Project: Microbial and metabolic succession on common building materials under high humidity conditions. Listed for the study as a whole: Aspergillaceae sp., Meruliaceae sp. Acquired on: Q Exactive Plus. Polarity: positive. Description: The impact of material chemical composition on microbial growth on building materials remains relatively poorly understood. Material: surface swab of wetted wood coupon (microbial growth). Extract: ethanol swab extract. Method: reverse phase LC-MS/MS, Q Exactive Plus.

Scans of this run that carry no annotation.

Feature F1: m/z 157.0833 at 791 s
strong (>30%): 157.0833
weak (<5%): 112.0475 107.8896 91.6303 78.6309 69.4800 64.2136 51.6382 51.1355

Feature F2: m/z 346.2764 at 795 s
strong (>30%): 286.2189 75.0259
medium (5-30%): 304.2294 287.2216 242.2296 117.0727 93.0364
weak (<5%): 230.2122

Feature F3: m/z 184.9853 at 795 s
strong (>30%): 167.0997 143.0633
medium (5-30%): 169.0786 75.0260 69.0446

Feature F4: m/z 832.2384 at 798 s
strong (>30%): 355.0690 299.0609 285.0091 281.0504 221.0839 149.0447 73.0467
medium (5-30%): 359.0280 356.0714 344.9765 341.0157 282.0512 268.9770 239.0941 225.0428 222.0850
weak (<5%): 459.3828 415.0368 400.9827 326.9648 300.0648 227.0224 221.1049 209.0115 167.0556 91.0572

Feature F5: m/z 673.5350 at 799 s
strong (>30%): 75.0260
medium (5-30%): 328.2660 304.2289 286.2194 117.0729 93.0366

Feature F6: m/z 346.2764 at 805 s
strong (>30%): 286.2189 75.0259
medium (5-30%): 304.2294 287.2218 242.2296 117.0727 93.0364
weak (<5%): 305.2323 260.2401 230.2116 89.0414

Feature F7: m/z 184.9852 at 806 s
strong (>30%): 167.0997 143.0634
medium (5-30%): 169.0788 75.0259 69.0446
weak (<5%): 99.9699 65.0303

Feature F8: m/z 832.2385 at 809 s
strong (>30%): 355.0690 299.0603 285.0094 281.0508 221.0843 149.0447 73.0468
medium (5-30%): 359.0286 356.0708 344.9755 341.0170 282.0525 268.9779 239.0944 227.0223 225.0431 222.0865 209.0116 91.0570
weak (<5%): 300.0630 299.0287 291.9137 247.9058 223.0614 217.2449 167.0557 163.0606 122.8991

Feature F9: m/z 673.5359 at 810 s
strong (>30%): 117.0727 75.0260
medium (5-30%): 328.2670 304.2293 286.2186
weak (<5%): 93.0365

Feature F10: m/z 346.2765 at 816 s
strong (>30%): 286.2188 75.0259
medium (5-30%): 304.2294 287.2213 242.2299 230.2103 117.0726 93.0366
weak (<5%): 89.0413

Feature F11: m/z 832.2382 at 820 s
strong (>30%): 355.0691 299.0609 285.0094 281.0505 221.0840 149.0447 73.0467
medium (5-30%): 359.0259 356.0704 344.9743 341.0159 326.9651 286.0106 282.0504 268.9783 239.0949 227.0230 225.0426 222.0864 209.0113 167.0551 91.0572
weak (<5%): 400.9861 342.0158 300.0617 283.0282 269.9764 221.0625

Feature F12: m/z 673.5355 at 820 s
strong (>30%): 117.0728 75.0259
medium (5-30%): 328.2655 304.2300 286.2190 93.0366
weak (<5%): 89.0415

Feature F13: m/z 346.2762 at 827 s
strong (>30%): 286.2190 75.0259
medium (5-30%): 304.2297 287.2207 242.2301 117.0729 93.0365
weak (<5%): 305.2328 230.2111 89.0416 76.0254

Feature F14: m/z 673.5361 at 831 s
strong (>30%): 117.0728 75.0260
medium (5-30%): 328.2662 304.2304 286.2194 93.0365

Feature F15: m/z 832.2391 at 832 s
strong (>30%): 355.0689 299.0611 285.0095 281.0510 221.0842 149.0448 73.0468
medium (5-30%): 415.0363 359.0286 356.0709 344.9748 341.0171 326.9639 286.0103 282.0498 268.9782 239.0948 227.0221 225.0427 222.0861 209.0120 167.0551 91.0572
weak (<5%): 400.9830 342.0161 300.0626 299.0276 210.9906

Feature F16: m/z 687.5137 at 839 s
strong (>30%): 117.0728 75.0260
medium (5-30%): 286.2193 226.1796
weak (<5%): 643.5247 592.9821 589.5416 535.6649 463.9180 328.2679 304.2309 256.2087 183.1738 149.0446 93.0367 73.0465

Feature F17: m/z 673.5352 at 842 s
strong (>30%): 117.0728 75.0260
medium (5-30%): 328.2656 304.2301 286.2191 93.0365
weak (<5%): 89.0417

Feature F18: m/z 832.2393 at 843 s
strong (>30%): 355.0691 299.0608 285.0092 281.0507 221.0840 149.0447 73.0467
medium (5-30%): 415.0383 359.0292 356.0688 344.9748 341.0164 282.0523 268.9779 239.0945 227.0220 225.0424 222.0850 209.0117 91.0572
weak (<5%): 326.9651 300.0620 286.0085 167.0554

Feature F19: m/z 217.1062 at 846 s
strong (>30%): 217.1046 173.0810 155.0702
medium (5-30%): 111.0439 83.0489
weak (<5%): 80.9475 59.0259

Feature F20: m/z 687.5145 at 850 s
strong (>30%): 117.0728 75.0260
medium (5-30%): 328.2649 286.2194 226.1798 93.0363
weak (<5%): 651.2594 602.6541 547.4766 441.1839 277.3304 238.8728 217.9892 57.0311 51.9089

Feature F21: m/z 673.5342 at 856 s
strong (>30%): 117.0728 75.0260
medium (5-30%): 328.2657 304.2302 287.2217 286.2197
weak (<5%): 581.1475 471.9186 392.4218 355.6960 234.9284 204.9930 93.0366 89.0415 76.0249

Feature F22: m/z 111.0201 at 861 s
strong (>30%): 98.9612 89.0017 88.0042 79.9963 78.9989 72.9371
medium (5-30%): 97.9993 97.9538 97.0093 87.0037 83.9966 77.9985 76.9330 70.0124 61.0072 57.9349 56.9648
weak (<5%): 100.9565 95.8561 78.9414 70.0158

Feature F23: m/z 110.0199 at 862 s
strong (>30%): 98.9613 88.0041 87.0038 78.9988 77.9987 72.9370 71.9401
medium (5-30%): 97.9537 97.0091 90.9475 83.9964 82.9964 70.0123 68.9933 61.0072 56.9648
weak (<5%): 90.9814

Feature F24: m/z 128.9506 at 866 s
strong (>30%): 112.9665 111.9681
medium (5-30%): 126.9823 125.9838 109.9690 89.0595 86.0061 85.0067 77.0009 76.0014 71.9401
weak (<5%): 98.0132 89.0080 88.0753 84.0806 83.0855 77.0201 70.9417 67.9956

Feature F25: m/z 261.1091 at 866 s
strong (>30%): 219.0535 191.0583 173.0481 137.9641 129.0223
medium (5-30%): 261.1092 246.9045 244.7381 220.0564 175.0263 174.0512 155.9745 147.0328 75.0260 66.8808

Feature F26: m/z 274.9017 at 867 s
strong (>30%): 210.9501 192.9398 75.0260
medium (5-30%): 266.1393 233.0713 214.9176 207.0311 205.0748 189.0205 188.0246 137.9648 113.9633 84.9596
weak (<5%): 190.9078 62.8978 57.0699

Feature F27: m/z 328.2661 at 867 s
strong (>30%): 246.8619 75.0260
medium (5-30%): 304.2306 286.2187 264.8723 245.8650 236.8777 218.8675 208.8827 190.8718 117.0727 98.9841 93.0365
weak (<5%): 263.8758 222.8997 217.8700 89.0416 84.9593

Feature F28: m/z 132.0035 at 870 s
strong (>30%): 117.9594 115.9640 113.9636 88.0042 78.9989
medium (5-30%): 114.9659 98.9613 95.0120 89.0019 83.9967 79.9966 75.0261 72.9371
weak (<5%): 129.9796 127.9791 127.9640 101.0108 100.9567 100.0143 97.0095 96.0098 87.0041 86.0068 84.9943 77.9987 74.9375 70.0125 69.9937

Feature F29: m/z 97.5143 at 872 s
strong (>30%): 72.9370 56.9649 56.0496
medium (5-30%): 90.9476 87.0039 77.9988 51.0197

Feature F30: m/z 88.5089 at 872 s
strong (>30%): 70.0652
medium (5-30%): 72.0441 61.0283

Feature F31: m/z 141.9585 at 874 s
strong (>30%): 79.0178 70.0126 61.0075
medium (5-30%): 56.9651
weak (<5%): 113.9638 88.0230 86.0255 77.0203

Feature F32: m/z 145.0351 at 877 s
strong (>30%): 121.9659 104.0084 103.9554
medium (5-30%): 131.9617 122.0190 100.0755 84.9596 72.0090 63.0038 62.9291
weak (<5%): 136.0348 135.9815 104.9588 81.0142

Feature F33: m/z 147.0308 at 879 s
strong (>30%): 124.0148 123.9642 105.9536
medium (5-30%): 133.9598 113.9637 106.0041 100.0755 64.9273
weak (<5%): 147.0309 138.0302 137.9800 130.0077 122.0194 104.0086 82.0650 78.9969 73.0646 72.9370

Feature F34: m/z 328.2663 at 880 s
strong (>30%): 264.8725 246.8620 236.8775 218.8671 208.8827 190.8721 98.9841 75.0260
medium (5-30%): 286.2194 245.8669 172.8620 117.0733 93.0365
weak (<5%): 304.2295 286.8907 282.8825 278.8881 263.8767 250.8936 226.8936 222.8993 217.8716 204.8911

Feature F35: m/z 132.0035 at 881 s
strong (>30%): 117.9594 115.9640 113.9636 88.0042 78.9989 72.9371
medium (5-30%): 127.9793 114.9657 98.9613 95.0120 89.0019 87.0042 83.9967 79.9966 77.9988 75.0261
weak (<5%): 129.9798 127.9641 100.9568 100.0137 99.0134 96.0097 90.9476 90.0085 86.0064 84.9944 73.0647 70.0126

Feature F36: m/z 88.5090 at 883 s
strong (>30%): 72.0442 70.0650
medium (5-30%): 67.9103

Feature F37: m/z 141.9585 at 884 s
strong (>30%): 79.0178 70.0126 61.0075
medium (5-30%): 56.9651
weak (<5%): 113.9637 102.0130 88.0230 86.0254

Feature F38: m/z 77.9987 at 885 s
strong (>30%): 63.9977
medium (5-30%): 61.0108 56.9650 54.1012

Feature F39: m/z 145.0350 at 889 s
strong (>30%): 122.0189 121.9659 104.0084 103.9553
medium (5-30%): 131.9614 100.0755 84.9595 72.0089 62.9291
weak (<5%): 136.0344 135.9814 63.0038 60.9864

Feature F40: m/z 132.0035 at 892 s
strong (>30%): 117.9594 115.9640 113.9636 88.0041 78.9989 72.9371
medium (5-30%): 127.9792 114.9657 98.9613 90.9475 89.0019 83.9967 79.9965 77.9986 75.0260 73.0649
weak (<5%): 129.9794 127.9639 122.0189 105.0696 100.9564 99.0134 95.0121 90.0078 87.0437 87.0041 70.0126 68.9932

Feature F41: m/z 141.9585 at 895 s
strong (>30%): 79.0178 70.0126 61.0075
medium (5-30%): 113.9638 56.9650
weak (<5%): 102.0130 77.0202

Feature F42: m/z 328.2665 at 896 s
strong (>30%): 264.8728 246.8620 236.8775 218.8672 208.8829 190.8723 98.9841 75.0261
medium (5-30%): 286.2198 117.0730
weak (<5%): 304.2286 250.8939 245.8673 226.8939 222.8987 172.8622 165.9836 93.0366 89.0415 84.9597

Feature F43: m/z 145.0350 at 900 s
strong (>30%): 122.0191 121.9660 104.0085 103.9555
medium (5-30%): 136.0350 131.9620 100.0756 84.9596 62.9292
weak (<5%): 135.9818 104.9590 82.0649 78.9967 72.0089 63.0038 60.9866
